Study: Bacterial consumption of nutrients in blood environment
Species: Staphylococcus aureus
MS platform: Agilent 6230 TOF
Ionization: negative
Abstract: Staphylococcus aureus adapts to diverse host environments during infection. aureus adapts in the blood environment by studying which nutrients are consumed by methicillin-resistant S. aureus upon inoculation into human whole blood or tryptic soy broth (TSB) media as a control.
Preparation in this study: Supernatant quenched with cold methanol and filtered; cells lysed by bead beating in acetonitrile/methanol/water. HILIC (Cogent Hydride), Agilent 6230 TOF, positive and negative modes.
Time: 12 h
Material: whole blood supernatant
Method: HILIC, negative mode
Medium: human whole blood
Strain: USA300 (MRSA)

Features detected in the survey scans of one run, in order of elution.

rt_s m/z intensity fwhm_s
164 587.248 6.9e3 5
164 224.516 5.9e3 8
165 719.207 9.0e3 11
165 254.038 6.3e3 6
166 166.987 6.6e3 6
166 202.093 5.9e3 17
167 209.028 2.7e4 54
167 552.158 1.9e4 12
167 439.088 1.5e4 20
167 198.025 1.5e4 23
167 839.162 1.4e4 14
167 377.084 8.1e3 23
167 601.262 7.2e3 8
167 1057.084 6.8e3 8
167 340.059 6.7e3 10
167 628.292 6.7e3 15
167 471.027 6.3e3 8
167 553.152 6.0e3 5
168 523.251 3.1e4 15
168 681.321 1.9e4 13
168 587.252 9.4e3 19
168 671.038 8.9e3 12
168 643.209 6.5e3 8
169 667.305 2.6e4 12
169 302.013 1.0e4 23
169 352.962 8.9e3 15
169 741.187 8.7e3 13
169 554.254 8.4e3 18
169 695.336 7.4e3 9
169 543.130 6.2e3 13
169 195.939 6.2e3 12
170 434.863 3.1e4 48
170 401.127 1.7e4 13
170 418.115 1.4e4 13
170 378.239 1.3e4 11
170 339.075 1.1e4 9
170 447.205 9.8e3 8
170 461.213 9.4e3 9
170 516.206 9.3e3 9
170 277.055 9.0e3 9
170 437.055 7.6e3 9
171 476.219 1.6e4 10
171 223.953 6.1e3 10
172 110.990 1.1e4 5
172 235.991 8.6e3 53
172 507.216 7.1e3 4
172 570.803 6.9e3 26
172 797.451 6.5e3 29
172 177.037 6.2e3 10
173 222.963 9.0e3 11
173 181.033 7.1e3 13
174 502.159 9.1e3 12
174 582.283 6.8e3 13
175 256.917 1.0e4 22
175 173.997 8.1e3 74
175 870.733 6.8e3 39
175 248.036 6.6e3 26
175 311.046 5.9e3 11
176 171.054 1.4e4 15
176 483.155 1.3e4 22
176 249.963 1.2e4 10
176 354.070 9.1e3 11
176 450.842 6.8e3 40
176 474.199 6.7e3 12
177 499.157 1.1e4 22
177 668.779 8.1e3 45
177 690.767 7.7e3 22
177 295.128 5.9e3 10
178 1038.005 8.7e3 8
178 533.217 8.5e3 15
178 172.836 6.1e3 13
178 592.802 6.0e3 12
178 256.067 6.0e3 6
179 133.947 2.5e4 42
179 554.822 2.2e4 39
179 223.950 8.4e3 23
179 111.865 8.0e3 6
179 431.207 7.9e3 27
179 529.109 7.7e3 33
179 235.988 7.7e3 5
179 265.034 7.6e3 19
179 1013.659 7.6e3 38
180 652.798 2.7e4 48
180 336.887 2.2e4 76
180 107.992 1.9e4 106
180 674.780 1.7e4 27
180 274.902 1.7e4 50
180 576.803 1.5e4 34
180 469.138 1.4e4 32
180 178.938 1.3e4 30
180 772.757 1.3e4 29
180 507.251 1.2e4 10
180 219.051 1.1e4 56
180 478.233 8.5e3 12
180 353.208 7.1e3 6
180 998.644 6.5e3 26
181 63.992 2.6e4 110
181 62.988 2.0e4 100
181 217.043 1.8e4 15
181 493.240 1.3e4 9
181 112.037 6.5e3 16
181 178.902 6.3e3 14
182 252.907 1.9e4 74
182 160.969 1.6e4 75
182 282.976 1.2e4 10
182 794.739 7.5e3 20
182 211.955 6.7e3 10
182 258.912 6.7e3 33
183 178.841 2.0e4 114
183 110.980 1.3e4 15
183 174.946 1.0e4 41
183 174.976 8.2e3 7
183 569.264 8.1e3 20
183 161.001 8.1e3 26
183 244.063 7.8e3 16
184 1011.652 1.9e4 32
184 272.918 1.2e4 46
184 111.003 1.0e4 15
184 696.763 9.6e3 22
184 147.027 8.0e3 6
184 213.924 7.6e3 26
184 445.121 5.9e3 18
184 243.029 5.9e3 9
185 154.867 1.3e4 43
185 394.845 1.1e4 72
185 1021.609 1.0e4 7
185 455.118 7.3e3 25
185 333.054 6.4e3 12
185 266.985 6.3e3 7
185 1027.674 6.1e3 37
186 456.844 1.7e4 35
186 208.946 1.2e4 7
186 283.132 7.2e3 24
186 265.038 7.1e3 18
187 202.092 1.0e4 41
187 180.839 8.8e3 114
187 514.803 8.6e3 52
188 156.864 9.7e3 41
188 1037.997 8.1e3 11
188 503.148 6.9e3 67
189 218.963 7.6e3 18
189 653.292 6.8e3 14
189 861.709 6.4e3 42
190 110.990 1.2e4 10
190 299.144 1.2e4 17
190 379.086 1.1e4 23
190 309.147 6.9e3 13
190 460.327 5.9e3 51
191 200.096 1.4e4 97
191 204.981 1.0e4 48
191 482.134 6.9e3 16
191 84.005 5.9e3 12
192 1056.921 1.6e4 54
192 282.972 1.5e4 18
193 377.085 3.1e4 16
193 217.039 1.4e4 5
193 202.013 9.4e3 18
193 417.935 9.2e3 12
193 559.876 8.3e3 15
193 537.895 7.5e3 12
193 256.055 6.4e3 18
194 341.942 1.6e4 15
194 195.042 1.4e4 25
194 387.110 9.7e3 13
194 139.012 9.6e3 22
194 166.014 8.5e3 60
194 317.030 7.7e3 22
194 466.125 7.6e3 8
194 203.049 7.0e3 14
194 138.887 6.9e3 55
194 208.020 6.3e3 33
194 187.056 6.0e3 14
195 130.956 2.4e4 87
195 243.967 1.5e4 15
195 269.129 1.4e4 113
195 461.901 1.0e4 14
195 181.961 9.6e3 12
195 404.105 9.4e3 19
195 141.922 9.2e3 140
195 657.858 7.7e3 16
195 417.938 7.1e3 11
195 363.927 7.1e3 13
195 679.835 6.3e3 16
195 126.002 6.0e3 16
195 421.879 5.8e3 17
196 196.927 2.3e4 5
196 439.919 1.1e4 14
196 581.860 8.4e3 15
196 483.881 7.6e3 15
196 436.181 7.1e3 14
196 270.999 6.6e3 8
196 283.071 6.6e3 14
197 157.862 1.4e4 58
197 173.045 1.2e4 37
197 270.919 1.0e4 8
197 175.036 8.5e3 13
197 151.873 7.0e3 44
197 253.037 7.0e3 12
197 847.694 6.6e3 42
197 450.197 6.0e3 14
